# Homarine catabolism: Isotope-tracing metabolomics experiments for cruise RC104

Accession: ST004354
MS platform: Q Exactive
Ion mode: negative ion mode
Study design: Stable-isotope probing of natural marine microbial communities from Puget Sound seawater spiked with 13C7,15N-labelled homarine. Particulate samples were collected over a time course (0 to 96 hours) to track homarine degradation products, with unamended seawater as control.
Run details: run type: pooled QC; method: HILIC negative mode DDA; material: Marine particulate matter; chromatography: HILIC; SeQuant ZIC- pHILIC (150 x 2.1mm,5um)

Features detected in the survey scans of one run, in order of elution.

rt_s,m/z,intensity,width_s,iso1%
711,191.9748,9.7e4,180,-
711,94.9629,3.9e4,9,-
711,134.9847,2.2e4,38,-
711,134.0712,2.1e4,24,-
712,61.1149,7.3e4,8,-
712,212.8742,4.3e4,16,-
712,211.2788,4.1e4,10,-
712,116.0191,1.9e4,55,-
712,250.9627,1.5e4,50,-
712,275.9452,1.3e4,25,-
713,138.0662,3.3e4,24,-
713,114.0184,2.5e4,28,-
713,113.0344,2.0e4,23,-
713,131.0449,2.0e4,6,-
713,127.0501,1.9e4,29,-
713,264.9104,1.8e4,31,-
713,316.9012,1.4e4,45,-
713,214.9331,1.3e4,48,-
713,139.0502,1.3e4,21,-
714,122.0348,7.8e4,23,-
714,118.0398,6.9e4,38,-
714,68.0129,6.7e4,16,-
714,65.0132,6.4e4,25,-
714,158.0073,4.7e4,44,-
714,121.0395,3.6e4,31,-
714,93.0081,3.4e4,16,-
714,111.0187,2.9e4,19,-
714,65.9972,2.8e4,18,-
714,212.1328,2.6e4,26,-
714,189.0774,2.5e4,15,-
714,61.0139,2.3e4,36,-
714,123.0188,1.9e4,26,-
714,190.0726,1.9e4,15,-
714,100.0027,1.6e4,50,-
714,69.0081,1.4e4,9,-
716,61.1150,7.3e4,9,-
716,141.0003,6.0e4,44,-
716,230.9668,2.5e4,17,-
716,118.0034,1.6e4,18,-
717,120.0555,9.3e4,21,-
717,166.0534,6.0e4,183,-
717,146.0349,2.4e4,39,-
717,250.9219,2.2e4,26,-
717,165.0772,1.6e4,47,-
717,276.9419,1.4e4,28,-
717,211.0665,1.3e4,13,-
717,253.9240,1.3e4,29,-
717,156.0557,1.3e4,20,-
718,257.9471,1.8e4,37,-
718,108.0384,1.6e4,43,-
718,166.9514,1.5e4,29,-
718,191.0931,1.3e4,14,-
720,61.0168,9.0e4,13,-
720,212.0176,3.1e4,6,-
720,212.2365,2.5e4,42,-
720,230.9542,2.0e4,46,-
720,195.9468,1.8e4,10,-
720,171.1381,1.8e4,50,-
720,254.9228,1.6e4,22,-
721,341.1086,7.5e4,16,19
721,96.9761,7.3e4,18,-
721,192.9755,1.9e4,61,-
721,242.9329,1.4e4,35,-
721,221.1540,1.2e4,8,-
722,211.9114,3.1e4,12,-
722,136.8618,1.7e4,9,-
722,61.0031,1.6e4,28,-
723,61.0176,5.9e4,6,-
723,264.4120,2.0e4,23,-
723,94.0034,1.7e4,16,-
725,148.0506,8.1e4,37,-
725,145.0494,7.9e4,19,-
725,75.0074,5.7e4,27,-
725,141.0002,5.3e4,7,-
725,159.0666,4.5e4,36,-
725,256.9216,2.0e4,42,-
725,161.0823,1.9e4,39,-
725,61.0260,1.7e4,24,-
725,238.9481,1.4e4,38,-
725,160.0618,1.3e4,23,-
725,100.9448,1.2e4,21,-
726,348.8805,2.0e4,11,-
726,264.9428,1.5e4,43,-
727,103.9976,5.9e4,54,-
727,61.0360,3.5e4,16,-
727,146.0964,2.1e4,33,-
727,211.7862,1.6e4,7,-
727,92.9661,1.3e4,11,-
728,211.2790,4.5e4,24,-
728,144.0556,3.0e4,10,-
728,319.3865,1.5e4,9,-
728,166.0613,1.5e4,22,-
728,158.9625,1.4e4,8,-
728,241.9227,1.3e4,6,-
728,243.4334,1.2e4,19,-
729,61.1151,8.6e4,5,-
729,131.0450,2.5e4,7,-
730,256.4231,2.0e4,15,-
730,301.9244,1.5e4,89,-
733,212.1310,3.7e4,52,-
733,272.0540,3.3e4,17,-
733,254.0282,2.0e4,17,-
733,136.8619,1.8e4,14,-
733,346.0554,1.5e4,23,-
733,61.0042,1.4e4,24,-
733,212.1230,1.4e4,28,-
735,141.0003,6.3e4,33,-
735,104.0340,4.3e4,17,-
735,144.0142,2.5e4,18,-
735,264.9103,1.7e4,18,-
735,318.8861,1.7e4,26,-
735,212.0253,1.5e4,58,-
736,75.0074,6.1e4,24,-
736,101.0595,4.7e4,190,-
736,157.0109,1.3e4,8,-
737,105.0445,8.5e4,50,-
737,134.0348,7.5e4,11,-
737,110.0347,6.3e4,10,-
737,244.0160,5.2e4,21,-
737,66.0084,4.9e4,8,-
737,149.0458,4.0e4,7,-
737,188.0226,3.4e4,20,-
737,150.0582,2.3e4,20,-
737,245.0168,2.0e4,15,-
737,216.0884,1.8e4,20,-
737,152.0454,1.7e4,15,-
737,239.1396,1.4e4,11,-
737,161.0823,1.3e4,11,-
738,122.0347,7.7e4,10,-
738,133.0508,6.6e4,13,-
738,163.0615,6.5e4,11,-
738,93.0081,3.3e4,7,-
738,177.0773,2.3e4,24,-
738,116.0241,2.2e4,8,-
738,135.0552,2.2e4,15,-
738,143.9145,2.1e4,80,-
738,61.0363,2.1e4,28,-
738,61.0185,1.8e4,18,-
738,61.0022,1.6e4,89,-
738,121.0031,1.5e4,11,-
738,120.0191,1.4e4,11,-
738,206.1622,1.2e4,37,-
739,147.0418,8.9e4,21,-
739,61.0363,3.5e4,9,-
739,150.0519,2.3e4,21,-
739,151.0553,2.3e4,18,-
739,187.0221,1.9e4,7,-
739,61.0252,1.7e4,10,-
739,199.1695,1.6e4,120,-
739,107.0652,1.4e4,19,-
739,117.0194,1.3e4,15,-
739,87.0187,1.3e4,17,-
740,168.0269,3.7e4,21,-
740,302.0066,2.5e4,15,-
740,226.0178,2.4e4,20,-
740,259.9936,2.3e4,16,-
740,136.8619,2.2e4,9,-
742,96.9761,6.4e4,41,-
742,149.0549,3.2e4,19,-
742,187.0258,2.7e4,20,-
742,134.8650,2.5e4,39,-
742,99.9245,2.0e4,14,-
742,187.0282,1.4e4,19,-
743,138.0185,1.6e4,41,-
743,106.0681,1.4e4,20,-
743,191.0932,1.2e4,11,-
745,116.9583,2.0e4,138,-
745,246.0135,1.8e4,19,-
745,105.9882,1.3e4,13,-
746,61.1150,9.4e4,9,-
746,503.1613,2.6e4,39,-
746,90.9322,2.5e4,9,-
746,96.9835,1.6e4,31,-
746,191.0419,1.6e4,15,-
746,149.0485,1.4e4,11,-
747,212.8742,4.4e4,15,-
747,129.0545,2.4e4,6,-
747,125.8990,2.2e4,142,-
747,159.0288,1.7e4,22,-
748,202.0028,3.5e4,19,-
748,212.0166,3.3e4,15,-
748,160.0605,2.1e4,18,-
748,61.0096,1.2e4,8,-
750,103.9976,7.0e4,18,-
750,131.0338,3.2e4,30,-
750,339.0238,2.5e4,18,-
751,131.0814,2.0e4,17,-
751,519.1560,1.7e4,17,-
752,174.0875,2.3e4,19,-
752,181.0133,2.0e4,28,-
752,190.0725,2.0e4,24,-
752,146.0349,1.7e4,13,-
752,61.0256,1.7e4,29,-
752,96.9105,1.6e4,33,-
752,119.0602,1.5e4,14,-
753,161.0461,1.7e4,10,-
753,166.0613,1.7e4,13,-
753,302.0066,1.6e4,5,-
753,150.0298,1.3e4,19,-
755,248.9728,1.5e4,18,-
756,138.0662,2.8e4,11,-
756,92.9660,1.7e4,21,-
756,165.0772,1.6e4,10,-
756,104.0241,1.6e4,10,-
756,184.0620,1.5e4,13,-
756,123.0188,1.5e4,30,-
756,251.9207,1.4e4,20,-
756,161.0822,1.3e4,7,-
756,352.9967,1.2e4,13,-
757,148.0505,9.1e4,12,-
757,122.0347,7.2e4,12,-
757,163.0615,7.0e4,13,-
757,134.0348,6.5e4,11,-
757,107.0431,6.4e4,11,-
757,68.0129,6.4e4,9,-
757,107.0238,6.3e4,9,-
757,130.0399,6.3e4,14,-
757,157.0509,6.2e4,11,-
757,131.0351,6.2e4,12,-
757,118.0398,6.1e4,13,-
757,171.0667,6.0e4,14,-
757,95.0237,5.6e4,14,-
757,121.0395,4.7e4,5,-
757,108.0190,4.2e4,14,-
757,93.0081,3.9e4,12,-
757,172.0618,2.1e4,13,-
757,120.0190,1.8e4,8,-
757,216.0883,1.8e4,6,-
757,187.0618,1.8e4,12,-
757,152.0454,1.8e4,18,-
757,257.4219,1.7e4,11,-
757,139.0502,1.6e4,25,-
759,142.9161,1.5e4,22,-
759,681.2096,1.2e4,10,-
760,150.9584,4.0e4,78,-
760,144.0556,2.4e4,14,-
760,105.9347,1.7e4,14,-
761,61.1149,7.3e4,11,-
761,244.0587,3.6e4,17,-
761,193.0710,3.1e4,16,-
761,172.0092,2.7e4,9,-
761,256.4231,1.9e4,10,-
761,173.0460,1.7e4,10,-
762,61.0164,7.6e4,7,-
762,211.2790,4.6e4,8,-
762,208.9490,4.0e4,6,-
762,121.0282,3.0e4,21,-
762,276.9419,1.5e4,18,-
763,61.1150,6.3e4,10,-
763,264.9101,1.5e4,13,-
763,61.0048,1.3e4,10,-
764,182.0579,3.6e4,26,-
764,161.0445,2.9e4,29,-
764,78.9577,2.7e4,16,-
764,311.3978,2.1e4,20,-
764,61.0364,2.0e4,15,-
764,136.8619,1.3e4,39,-
766,61.0167,7.0e4,10,-
766,242.9329,1.5e4,16,-
766,117.0193,1.3e4,18,-
767,131.0351,8.5e4,7,-
767,208.9492,3.1e4,14,-
767,110.0235,1.3e4,23,-
768,141.0003,7.0e4,9,-
770,665.2143,2.2e4,31,-
770,254.9126,1.4e4,17,-
770,261.9127,1.3e4,19,-
770,262.4134,1.2e4,10,-
771,129.0181,2.0e4,31,-
771,302.9212,1.8e4,14,-
771,125.8979,1.7e4,125,-
771,109.0758,1.6e4,41,-
771,201.0773,1.3e4,8,-
772,157.0148,8.2e4,102,-
774,172.0092,4.5e4,21,-
774,61.1149,4.4e4,7,-
774,164.9384,1.7e4,28,-
774,211.7865,1.4e4,18,-
775,415.1454,7.1e4,18,-
775,318.8860,1.7e4,24,-
775,142.9161,1.3e4,10,-
776,198.9554,3.1e4,141,-
776,254.9228,1.4e4,15,-
777,323.0284,1.5e4,20,-
779,131.0351,9.4e4,5,-
779,110.0347,9.4e4,5,-
779,121.0507,8.8e4,7,-
779,107.0238,8.8e4,5,-
779,150.0662,8.8e4,5,-
779,133.0508,8.5e4,5,-
779,130.0399,8.5e4,5,-
779,111.0551,7.5e4,5,-
779,147.0665,7.3e4,5,-
779,118.0398,7.3e4,7,-
779,124.0504,7.2e4,12,-
779,159.0666,7.1e4,5,-
779,95.0237,7.0e4,9,-
779,157.0509,6.8e4,5,-
779,66.0085,6.8e4,4,-
779,171.0667,6.5e4,5,-
779,147.0288,6.4e4,41,-
779,99.0187,6.1e4,18,-
779,121.0395,5.9e4,5,-
779,108.0191,5.6e4,5,-
779,138.0661,5.4e4,8,-
779,186.0777,5.3e4,8,-
779,65.9972,5.1e4,7,-
779,162.0663,5.0e4,8,-
779,149.0458,4.8e4,5,-
779,175.0617,4.7e4,7,-
779,113.0344,4.2e4,5,-
779,172.0619,4.2e4,7,-
779,90.0084,3.9e4,5,-
779,137.0345,3.8e4,9,-
779,161.0460,3.7e4,9,-
779,177.0772,3.7e4,7,-
779,96.0554,3.7e4,5,-
779,189.0773,3.7e4,7,-
779,144.0557,3.3e4,8,-
779,134.0712,3.3e4,8,-
779,173.0823,3.2e4,8,-
779,198.0780,3.2e4,9,-
779,135.0552,3.2e4,8,-
779,119.0238,3.1e4,9,-
779,127.0501,3.0e4,12,-
779,152.0455,3.0e4,5,-
779,94.0285,3.0e4,10,-
779,146.0348,2.8e4,8,-
779,138.0297,2.7e4,7,-
779,135.0301,2.7e4,5,-
779,84.0190,2.7e4,9,-
779,116.0241,2.6e4,12,-
779,108.0554,2.6e4,5,-
779,150.0299,2.6e4,8,-
779,146.0713,2.5e4,23,-
779,139.0501,2.4e4,7,-
779,94.9125,2.4e4,9,-
779,184.0621,2.3e4,4,-
779,98.0346,2.3e4,23,-
779,190.0725,2.3e4,8,-
779,202.0727,2.2e4,23,-
779,164.0456,2.0e4,14,-
779,161.0823,2.0e4,12,-
779,135.0664,1.9e4,13,-
779,164.0819,1.6e4,32,-
779,199.9563,1.5e4,13,-
779,151.0614,1.4e4,13,-
779,191.0565,1.3e4,8,-
779,100.0027,1.2e4,35,-
779,115.0501,1.2e4,23,-
780,141.0003,6.5e4,28,-
780,101.0231,3.9e4,22,-
780,89.0132,2.2e4,12,-
780,119.0602,1.7e4,22,-
781,61.1149,8.3e4,10,-
781,145.0131,7.9e4,22,-
781,61.0361,3.8e4,29,-
781,208.9491,3.0e4,5,-
781,257.9470,2.0e4,33,-
781,248.9729,1.3e4,50,-
783,199.0187,1.3e4,11,-
784,311.8964,1.9e4,9,-
785,121.0282,2.6e4,10,-
785,399.0459,1.7e4,16,-
785,275.1249,1.4e4,18,-
786,131.0350,4.9e4,7,-
786,167.9962,4.8e4,27,-
786,215.0821,1.6e4,85,-
786,82.9527,1.5e4,20,-
786,312.3966,1.5e4,17,-
787,157.0105,1.5e4,14,-
789,61.0167,7.6e4,13,-
789,214.9331,1.8e4,93,-
790,61.1150,9.8e4,8,-
790,212.8742,5.7e4,9,-
790,211.2789,5.4e4,38,-
790,94.9629,4.5e4,127,-
790,150.9584,4.0e4,53,-
790,87.0187,1.2e4,11,-
791,162.0663,3.6e4,7,-
791,108.0191,3.5e4,13,-
791,135.0665,1.7e4,12,-
791,192.9755,1.6e4,12,-
791,135.0299,1.6e4,18,-
791,61.0257,1.6e4,36,-
791,116.0340,1.3e4,24,-
793,131.0351,4.8e4,14,-
793,116.0242,2.8e4,5,-
793,421.0750,1.7e4,22,-
793,210.9857,1.5e4,10,-
794,80.0104,2.4e4,57,-
794,154.0863,1.6e4,8,-
794,426.8500,1.3e4,12,-
795,270.0655,2.9e4,125,-
795,230.9668,2.3e4,77,-
795,134.9874,1.4e4,55,-
795,92.9743,1.3e4,39,-
795,319.3864,1.3e4,40,-
797,212.0175,3.4e4,30,-
797,274.9445,2.5e4,76,-
